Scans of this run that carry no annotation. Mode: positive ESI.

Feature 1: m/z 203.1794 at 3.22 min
203.1791; 100
175.1480; 13
161.1322; 31
147.1166; 56
133.1010; 48
121.1012; 17
119.0855; 51
109.1013; 41
107.0856; 21
105.0701; 28
95.0858; 49
93.0701; 10
81.0703; 17
69.0704; 8

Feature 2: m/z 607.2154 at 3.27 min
607.2149; 12
411.1364; 14
410.1327; 100
395.1096; 24

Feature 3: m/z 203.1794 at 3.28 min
203.1790; 100
175.1477; 12
161.1321; 33
147.1165; 91
133.1010; 54
123.1167; 11
121.1012; 22
119.0855; 49
109.1012; 47
107.0856; 24
105.0700; 59
95.0857; 53
81.0702; 23
69.0704; 14

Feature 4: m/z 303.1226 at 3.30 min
179.0699; 12
177.0542; 7
153.0176; 5
151.0750; 31
151.0387; 9
148.0473; 7
147.0438; 100

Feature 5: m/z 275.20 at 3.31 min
275.2002; 100
159.1162; 28
147.1166; 63
145.1010; 28
133.1010; 94
119.0855; 70
107.0857; 36
105.0699; 70
95.0857; 29
93.0702; 31
91.0544; 32
81.0702; 38
79.0546; 25
67.0547; 25

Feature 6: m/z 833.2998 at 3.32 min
635.2067; 5
453.1511; 14
440.1397; 7
439.1351; 7
205.0469; 14
175.0363; 100
64.9320; 6

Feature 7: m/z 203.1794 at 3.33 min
203.1791; 72
175.1477; 5
161.1322; 16
148.1199; 8
147.1166; 100
133.1011; 22
121.1012; 11
119.0856; 34
109.1013; 17
107.0856; 12
105.0700; 32
95.0858; 24
81.0703; 10
69.0704; 6

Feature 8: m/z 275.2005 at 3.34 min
275.2002; 62
147.1166; 49
145.1010; 26
133.1011; 100
131.0855; 23
119.0856; 68
107.0857; 32
105.0701; 69
95.0858; 27
93.0702; 37
91.0545; 43
81.0703; 44
79.0546; 23
67.0548; 26

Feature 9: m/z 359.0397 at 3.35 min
359.0394; 76
345.0194; 12
344.0159; 100
329.0285; 26
326.0054; 38
301.0341; 9
298.0100; 8

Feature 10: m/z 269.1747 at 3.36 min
149.1322; 27
123.1168; 58
121.1012; 26
107.0857; 53
101.0599; 81
95.0858; 26
93.0702; 60
83.0858; 21
81.0703; 100
79.0546; 28
69.0704; 25
67.0548; 62
57.0341; 31
55.0549; 27

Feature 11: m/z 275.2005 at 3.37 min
275.2000; 88
147.1167; 64
145.1010; 32
133.1011; 100
131.0853; 22
121.1013; 26
119.0856; 67
107.0857; 32
105.0701; 85
95.0858; 28
93.0702; 36
91.0546; 38
81.0703; 46
67.0547; 26

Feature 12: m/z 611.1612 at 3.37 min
153.0180; 37
152.0421; 6
151.0388; 100
127.0388; 4
85.0287; 15
83.0495; 4
71.0496; 14
63.9543; 8
63.9504; 6

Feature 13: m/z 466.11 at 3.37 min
153.0180; 32
152.0421; 16
151.0388; 100

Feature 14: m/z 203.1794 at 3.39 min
203.1790; 87
161.1322; 26
147.1165; 100
133.1010; 31
121.1010; 16
119.0854; 36
109.1013; 32
107.0856; 21
105.0701; 40
95.0857; 40
84.9602; 18
81.0702; 20
69.0703; 14
64.9146; 9

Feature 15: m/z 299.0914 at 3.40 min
299.0907; 34
194.0529; 5
193.0492; 60
107.0492; 100

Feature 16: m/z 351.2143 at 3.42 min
351.2135; 100
333.2038; 5
306.3083; 3
195.0989; 4
149.1331; 4
133.1014; 4
131.0857; 4
126.9494; 4
95.0857; 5
93.0703; 6
81.0702; 7
69.0705; 6
67.0550; 6
57.0341; 4

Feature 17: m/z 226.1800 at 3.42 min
226.1796; 33
180.1743; 100
163.1479; 55
121.1012; 45
107.0857; 46
97.1015; 49
95.0858; 57
93.0702; 27
83.0859; 78
81.0703; 66
69.0704; 28
67.0548; 23
57.0705; 22
55.0549; 23

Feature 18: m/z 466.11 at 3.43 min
153.0179; 28
152.0421; 17
151.0387; 100

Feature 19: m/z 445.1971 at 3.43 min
223.1154; 9
222.1121; 100
208.0965; 10
190.0859; 20
178.0858; 7
166.0860; 7
162.0910; 7

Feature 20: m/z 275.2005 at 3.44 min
275.1972; 100
226.8947; 36
208.8831; 19
147.1163; 63
133.1013; 88
131.0853; 30
119.0854; 74
107.0857; 34
105.0700; 72
95.0858; 46
93.0701; 38
91.0545; 47
81.0701; 49
67.0548; 30

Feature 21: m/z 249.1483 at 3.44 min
185.1321; 4
138.0629; 7
137.0595; 100
135.0804; 5
125.0597; 4
111.0442; 9
109.0649; 7
107.0856; 16
81.0703; 11
79.0546; 7
63.9965; 5

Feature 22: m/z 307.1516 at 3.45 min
307.1517; 100
271.1623; 6
133.1006; 5
125.0962; 5
109.0648; 4
95.0852; 6
81.0703; 6
56.0344; 5
56.0059; 5
55.0547; 6

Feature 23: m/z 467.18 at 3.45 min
467.1788; 100
339.1320; 7
336.7134; 4
246.1088; 6
244.0580; 38
230.0792; 6
202.0838; 19
154.0213; 5
153.0426; 4
153.0178; 38
152.0422; 24
151.0388; 47
100.8622; 4
69.9290; 4

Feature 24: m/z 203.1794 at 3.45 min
203.1792; 90
161.1321; 24
147.1167; 100
133.1011; 34
121.1014; 19
119.0855; 39
109.1013; 37
107.0857; 23
105.0701; 35
95.0858; 45
91.0544; 14
84.9601; 12
81.0703; 21
69.0704; 13

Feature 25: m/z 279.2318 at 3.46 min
261.2210; 16
149.0232; 24
135.1167; 28
123.1169; 23
121.1012; 33
109.1014; 60
107.0857; 29
95.0858; 99
93.0702; 31
83.0859; 21
81.0703; 100
79.0547; 19
69.0704; 35
67.0548; 66

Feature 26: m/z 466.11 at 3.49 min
153.0179; 25
152.0422; 16
151.0387; 100
63.9733; 7

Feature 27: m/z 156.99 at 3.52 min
133.9743; 17
126.9551; 6
125.0023; 100
115.9640; 75
110.0712; 5
106.9920; 65
97.0077; 28
92.9482; 9
78.9973; 10
74.9379; 22
53.9396; 5

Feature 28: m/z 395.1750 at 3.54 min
312.1200; 6
311.1165; 57
182.1537; 19
98.0966; 100

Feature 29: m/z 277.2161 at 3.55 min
277.2155; 49
135.1166; 45
133.1008; 37
121.1011; 51
109.1013; 31
107.0856; 63
95.0857; 51
93.0701; 100
81.0702; 66
79.0546; 43
71.0859; 28
69.0704; 33
67.0548; 53
55.0549; 28

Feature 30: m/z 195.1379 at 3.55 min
195.1372; 30
159.1165; 35
149.1323; 28
135.1167; 62
133.1011; 44
118.9249; 28
107.0856; 40
95.0858; 43
93.0702; 70
91.0545; 28
81.0703; 100
79.0546; 33
69.0704; 23
67.0547; 54

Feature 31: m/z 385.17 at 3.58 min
349.1454; 26
285.0781; 54
283.0629; 11
268.0707; 11
267.0676; 100
265.0516; 12
257.0831; 24
255.0665; 15
249.0566; 13
245.0470; 51
241.0510; 13
237.0565; 17
229.0519; 62
201.0372; 14

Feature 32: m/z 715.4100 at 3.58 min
368.1618; 6
367.1565; 24
350.1493; 11
349.1460; 48
286.0808; 6
285.0781; 41
271.0626; 7
268.0705; 15
267.0676; 100
266.0577; 5
257.0835; 11
245.0469; 42
229.0522; 7

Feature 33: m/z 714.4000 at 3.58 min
367.1567; 32
349.1458; 51
285.0783; 42
284.0699; 5
271.0623; 9
268.0698; 7
267.0676; 100
266.0581; 8
257.0837; 12
245.0469; 33
229.0513; 4

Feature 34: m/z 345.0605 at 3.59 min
345.0601; 75
331.0399; 12
330.0366; 94
329.0286; 5
315.0130; 11
314.0385; 17
313.0338; 100
285.0390; 11

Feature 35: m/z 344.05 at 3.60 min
330.0365; 92
329.0289; 9
315.0130; 11
314.0416; 5
313.0339; 100
301.0340; 5
285.0390; 11

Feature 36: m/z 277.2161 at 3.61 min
277.2159; 67
149.1323; 33
135.1168; 49
133.1012; 35
121.1012; 48
111.0805; 28
107.0857; 66
95.0859; 47
93.0702; 100
81.0703; 69
79.0547; 55
71.0861; 30
69.0704; 36
67.0548; 58

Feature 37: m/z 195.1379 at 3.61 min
195.1380; 22
177.1272; 18
159.1167; 23
149.1323; 23
135.1168; 57
133.1011; 42
107.0858; 31
95.0859; 40
93.0702; 57
91.0546; 28
81.0703; 100
81.0340; 19
79.0547; 25
67.0548; 50

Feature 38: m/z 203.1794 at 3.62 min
203.1793; 100
175.1481; 8
161.1324; 17
148.1200; 8
147.1167; 97
133.1011; 25
121.1012; 12
119.0856; 27
109.1013; 25
107.0857; 17
105.0701; 25
95.0858; 33
93.0702; 7
81.0703; 14

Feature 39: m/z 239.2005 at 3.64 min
203.1793; 96
177.1637; 38
163.1480; 31
161.1324; 27
147.1167; 85
133.1011; 30
123.1169; 25
121.1012; 30
119.0856; 44
109.1014; 56
107.0857; 38
105.0701; 42
95.0859; 100
81.0703; 33

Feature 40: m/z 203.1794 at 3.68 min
203.1791; 100
161.1322; 22
147.1166; 87
133.1010; 33
123.1168; 8
121.1012; 16
119.0855; 43
109.1013; 33
107.0857; 18
105.0701; 28
95.0858; 40
93.0702; 8
81.0703; 17
69.0703; 8

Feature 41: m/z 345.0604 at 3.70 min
345.0600; 71
331.0409; 9
330.0365; 95
329.0262; 6
315.0128; 10
314.0391; 16
313.0338; 100
285.0387; 11

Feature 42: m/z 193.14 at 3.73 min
193.1414; 13
120.0524; 17
119.0491; 100
100.0759; 8

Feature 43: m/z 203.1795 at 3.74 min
203.1793; 100
175.1478; 9
161.1324; 26
147.1167; 87
133.1011; 33
121.1011; 19
119.0856; 35
109.1014; 37
107.0858; 23
105.0700; 28
95.0859; 41
93.0703; 13
84.9602; 11
81.0703; 25

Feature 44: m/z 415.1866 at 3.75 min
223.1156; 10
222.1122; 100
190.0861; 19
178.0858; 11
162.0910; 6
136.0755; 5

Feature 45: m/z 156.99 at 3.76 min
133.9745; 20
126.9554; 7
125.0025; 100
115.9642; 93
110.0716; 4
106.9921; 65
97.0079; 30
92.9484; 9
78.9975; 11
74.9380; 26
53.9398; 5

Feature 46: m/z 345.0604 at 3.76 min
345.0599; 87
331.0384; 11
330.0367; 92
329.0287; 9
315.0119; 10
314.0385; 19
313.0334; 100
285.0383; 12
64.0723; 22
64.0685; 15

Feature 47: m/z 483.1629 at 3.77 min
179.0701; 6
163.0749; 18
161.0594; 20
147.0443; 6
133.0648; 8
132.0523; 5
131.0490; 100
103.0543; 5

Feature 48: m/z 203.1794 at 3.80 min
203.1791; 100
161.1322; 19
147.1166; 86
133.1010; 31
123.1168; 8
121.1011; 15
119.0855; 21
109.1013; 26
107.0857; 20
105.0700; 27
95.0858; 33
93.0701; 9
81.0702; 21
69.0704; 10

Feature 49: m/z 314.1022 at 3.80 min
314.1015; 48
300.0816; 6
299.0782; 43
285.0577; 10
284.0547; 100

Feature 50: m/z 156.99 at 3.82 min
133.9744; 23
126.9553; 6
125.0024; 100
115.9641; 98
113.9639; 4
110.0714; 4
106.9921; 65
97.0078; 31
92.9484; 10
78.9974; 11
74.9380; 27
72.9376; 4
53.9397; 5

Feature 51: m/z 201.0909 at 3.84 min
201.0906; 4
184.0835; 11
183.0801; 97
165.0696; 13
159.1165; 5
156.0885; 10
155.0852; 100
153.0697; 5
145.1008; 7
141.0695; 5
129.0697; 18
117.0699; 18
73.0289; 9
55.0185; 5

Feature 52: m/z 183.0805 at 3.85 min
183.0803; 100
166.0732; 5
165.0697; 16
156.0887; 16
155.0853; 61
154.0754; 3
153.0697; 9
141.0697; 3
55.0185; 5

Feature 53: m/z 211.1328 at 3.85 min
193.1221; 19
147.1167; 21
119.0855; 25
105.0700; 18
95.0857; 23
95.0494; 34
91.0545; 30
83.0859; 41
83.0496; 44
81.0703; 35
81.0339; 100
79.0547; 26
67.0549; 21
55.0549; 27

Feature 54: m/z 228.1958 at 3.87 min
212.0650; 28
186.0544; 11
175.1478; 17
133.1012; 13
119.0855; 14
109.1013; 66
97.1014; 20
95.0858; 100
93.0701; 14
83.0859; 39
81.0703; 36
69.0704; 20
67.0548; 40
55.0549; 21

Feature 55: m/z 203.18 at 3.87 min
203.1793; 100
161.1322; 24
147.1167; 86
133.1011; 40
123.1171; 12
121.1011; 20
119.0856; 30
109.1013; 33
107.0858; 29
105.0701; 34
95.0858; 40
84.9600; 17
81.0702; 27
69.0704; 15

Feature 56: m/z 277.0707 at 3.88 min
277.0700; 82
262.0468; 100
247.0233; 29
216.0418; 37
135.1167; 35
121.1011; 32
111.0806; 37
107.0857; 38
95.0858; 31
93.0702; 50
81.0703; 32
79.0547; 28
69.0704; 19
67.0547; 23

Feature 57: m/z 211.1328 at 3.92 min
193.1220; 21
133.1012; 20
119.0855; 24
95.0858; 25
95.0494; 34
93.0702; 21
91.0545; 24
83.0859; 40
83.0496; 46
81.0704; 35
81.0340; 100
79.0547; 21
67.0548; 23
55.0549; 24

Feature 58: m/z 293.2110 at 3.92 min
293.2113; 68
163.1122; 39
151.1114; 35
149.0961; 30
145.1012; 20
107.0859; 25
95.0859; 39
95.0494; 100
93.0702; 21
83.0860; 25
81.0704; 33
69.0704; 23
67.0548; 30
55.0548; 27

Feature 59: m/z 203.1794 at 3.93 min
203.1792; 100
175.1479; 22
161.1322; 25
147.1167; 65
133.1011; 35
121.1012; 20
119.0856; 54
109.1013; 47
107.0857; 33
105.0701; 31
95.0858; 56
93.0702; 16
81.0703; 24
69.0704; 9

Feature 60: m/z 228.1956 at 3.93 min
212.0655; 11
175.1479; 19
133.1012; 9
123.1168; 8
119.0857; 13
109.1013; 62
97.1014; 24
95.0859; 100
93.0703; 13
83.0860; 41
81.0703; 37
69.0704; 19
67.0548; 33
55.0549; 19

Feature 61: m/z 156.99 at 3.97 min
133.9745; 24
126.9553; 5
125.0025; 89
115.9641; 100
113.9638; 4
106.9921; 59
102.0915; 13
97.0078; 28
92.9484; 10
78.9974; 9
74.9380; 30
72.9376; 4
57.0705; 4
53.9397; 4

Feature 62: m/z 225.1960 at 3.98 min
225.1959; 100
192.9109; 3
143.1178; 18
101.1157; 4
100.1124; 74
83.0859; 13
61.0402; 9

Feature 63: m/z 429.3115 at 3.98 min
413.2870; 23
412.2839; 100
401.2883; 6
400.2847; 29
394.2720; 14
382.2733; 8
366.2796; 5
186.0908; 9
172.0760; 5
165.0906; 5
160.0753; 58
146.0595; 5

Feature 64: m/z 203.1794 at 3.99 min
203.1791; 100
161.1322; 22
147.1165; 90
133.1010; 35
123.1168; 9
121.1011; 19
119.0855; 33
109.1013; 36
107.0856; 25
105.0700; 29
95.0858; 44
93.0701; 11
81.0703; 22
69.0704; 9

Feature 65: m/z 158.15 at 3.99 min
158.1537; 28
153.9556; 16
146.9611; 27
135.9451; 36
128.9506; 68
125.0025; 100
117.9595; 27
107.9505; 10
106.9921; 65
102.0915; 12
97.0078; 28
90.9480; 13
78.9974; 13
55.9350; 54

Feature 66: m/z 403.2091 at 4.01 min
403.2074; 100
193.0864; 6
169.0477; 7
156.0388; 7
123.9911; 7
82.0589; 6

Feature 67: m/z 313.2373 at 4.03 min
141.1273; 100
135.1167; 31
127.1117; 25
121.1012; 27
109.1014; 27
107.0857; 28
99.0808; 51
95.0861; 37
93.0701; 29
83.0858; 24
81.0703; 45
71.0861; 97
67.0549; 42
57.0704; 33

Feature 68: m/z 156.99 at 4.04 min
133.9746; 24
126.9554; 4
125.0025; 89
115.9642; 100
110.0714; 4
106.9922; 56
102.0915; 6
97.0079; 26
92.9485; 10
78.9975; 10
74.9380; 31

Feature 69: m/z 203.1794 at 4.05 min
203.1792; 74
161.1323; 16
148.1198; 9
147.1166; 100
133.1011; 26
121.1012; 12
119.0855; 22
109.1013; 19
107.0857; 14
105.0701; 27
95.0858; 25
93.0701; 6
81.0703; 13
69.0704; 8

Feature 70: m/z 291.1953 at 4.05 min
273.1844; 32
147.0800; 45
145.1010; 45
135.0803; 100
131.0856; 38
119.0855; 51
117.0699; 33
109.0650; 48
105.0702; 30
93.0702; 34
81.0703; 46
79.0546; 37
67.0548; 31
57.0342; 31

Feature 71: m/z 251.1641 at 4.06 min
205.1582; 49
187.1478; 38
177.1635; 41
125.0597; 31
121.1013; 49
111.0441; 74
109.1012; 56
107.0856; 45
95.0858; 100
93.0703; 36
81.0701; 33
69.0703; 29
67.0548; 33
55.0548; 34

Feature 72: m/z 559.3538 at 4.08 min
559.3527; 68
248.1257; 11
247.1226; 100

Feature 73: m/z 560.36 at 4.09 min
560.3561; 44
248.1259; 35
247.1226; 100

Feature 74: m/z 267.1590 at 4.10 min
221.1532; 21
208.0918; 6
203.1429; 15
179.1064; 7
175.1479; 46
161.0960; 10
151.0755; 21
139.0752; 65
111.0806; 10
96.0894; 7
95.0858; 100
91.0577; 12
81.0703; 7
73.0473; 9

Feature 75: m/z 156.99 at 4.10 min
133.9745; 23
126.9553; 6
125.0025; 100
115.9642; 98
110.0714; 4
106.9921; 61
102.0916; 5
97.0079; 29
92.9484; 11
78.9975; 11
74.9380; 30
72.9377; 4
53.9398; 4

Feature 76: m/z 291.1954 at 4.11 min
291.1950; 45
273.1846; 40
147.0803; 100
145.1010; 49
135.0803; 43
131.0854; 45
119.0856; 99
107.0857; 47
97.1014; 41
91.0545; 44
81.0703; 81
79.0547; 47
67.0548; 49
57.0342; 48

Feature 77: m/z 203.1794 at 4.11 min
203.1792; 100
175.1481; 14
161.1322; 27
147.1166; 75
133.1010; 42
121.1012; 18
119.0855; 37
109.1013; 35
107.0857; 27
105.0701; 29
95.0858; 49
93.0700; 10
81.0703; 19
69.0704; 10

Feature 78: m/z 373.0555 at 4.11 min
373.0556; 68
359.0337; 13
358.0316; 100
344.0115; 12
343.0453; 20
343.0076; 90
340.0208; 26
315.0495; 9
312.0265; 13

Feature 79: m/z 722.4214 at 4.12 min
722.4205; 100
711.0257; 1
704.4202; 1
695.4290; 3
694.4253; 14
678.4315; 1
597.3679; 1
595.3571; 3
230.1851; 1
230.1638; 1
165.1721; 1

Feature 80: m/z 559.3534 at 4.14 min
559.3531; 59
248.1260; 12
247.1227; 100

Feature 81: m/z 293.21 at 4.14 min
251.1534; 53
222.1279; 60
133.1011; 39
119.0853; 49
107.0857; 46
105.0701; 39
95.0858; 73
93.0700; 48
81.0703; 100
81.0339; 47
79.0546; 41
69.0704; 87
67.0548; 48
64.0946; 63

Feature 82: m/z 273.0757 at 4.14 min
273.0754; 100
255.0650; 6
244.0689; 5
243.0650; 38
229.0456; 2
228.0415; 21
213.0556; 2
145.1015; 2

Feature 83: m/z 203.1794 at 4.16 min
203.1793; 100
175.1480; 9
161.1322; 17
147.1167; 44
133.1011; 21
123.1169; 7
121.1012; 18
119.0856; 17
109.1014; 34
107.0858; 27
105.0701; 18
95.0858; 49
93.0702; 11
81.0703; 18

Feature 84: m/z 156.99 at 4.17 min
133.9745; 24
126.9554; 5
125.0025; 97
115.9641; 100
110.0715; 4
106.9921; 61
97.0078; 28
92.9484; 10
78.9975; 9
74.9380; 29

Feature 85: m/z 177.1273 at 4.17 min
177.1271; 100
159.1168; 4
145.0282; 8
135.1165; 4
128.9506; 4
121.1010; 12
121.0646; 5
119.0855; 12
107.0856; 11
107.0493; 6
97.0649; 5
95.0857; 9
93.0701; 6
83.0494; 7

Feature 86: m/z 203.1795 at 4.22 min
203.1793; 100
175.1479; 10
161.1324; 24
147.1167; 64
133.1011; 32
123.1169; 10
121.1012; 20
119.0856; 29
109.1014; 37
107.0858; 27
105.0701; 24
95.0859; 49
93.0702; 10
81.0704; 19

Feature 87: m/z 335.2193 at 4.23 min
335.2191; 100
325.1786; 1
289.2306; 1
268.7949; 1
220.2691; 1
149.0232; 2
115.0368; 3
109.1011; 2
107.0860; 2
95.0859; 2
84.9230; 1
81.0705; 2
65.9061; 1

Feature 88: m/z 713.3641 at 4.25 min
713.3627; 100
695.3570; 12
686.3725; 8
685.3679; 35
670.3410; 14
669.3363; 47
667.3607; 3
642.3455; 3
641.3395; 17
586.2990; 3
584.3188; 2
542.2742; 2
229.9200; 2

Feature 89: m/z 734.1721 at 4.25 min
360.0805; 11
359.0760; 100
344.0522; 11
328.0565; 4

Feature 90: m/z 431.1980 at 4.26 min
431.1979; 81
314.1478; 8
313.1447; 50
237.1134; 22
221.0903; 11
220.0869; 100
195.0916; 9

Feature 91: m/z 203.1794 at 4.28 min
203.1793; 100
175.1480; 13
161.1323; 25
147.1167; 79
133.1011; 44
121.1013; 19
119.0856; 38
109.1014; 62
107.0858; 24
105.0701; 36
95.0859; 60
84.9602; 18
81.0703; 31
63.9435; 16

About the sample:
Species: Euphorbiaceae
Acquired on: Q-Exactive Plus
Study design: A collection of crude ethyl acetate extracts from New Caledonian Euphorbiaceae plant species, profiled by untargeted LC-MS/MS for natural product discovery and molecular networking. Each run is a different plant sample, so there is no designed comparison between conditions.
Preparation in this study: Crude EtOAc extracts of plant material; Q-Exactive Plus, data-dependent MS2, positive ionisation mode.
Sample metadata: extract: ethyl acetate; setting: New Caledonia; method: Q-Exactive Plus, ddMS2, positive mode; material: plant crude extract
Dataset: New Caledonian Euphorbiaceae part1
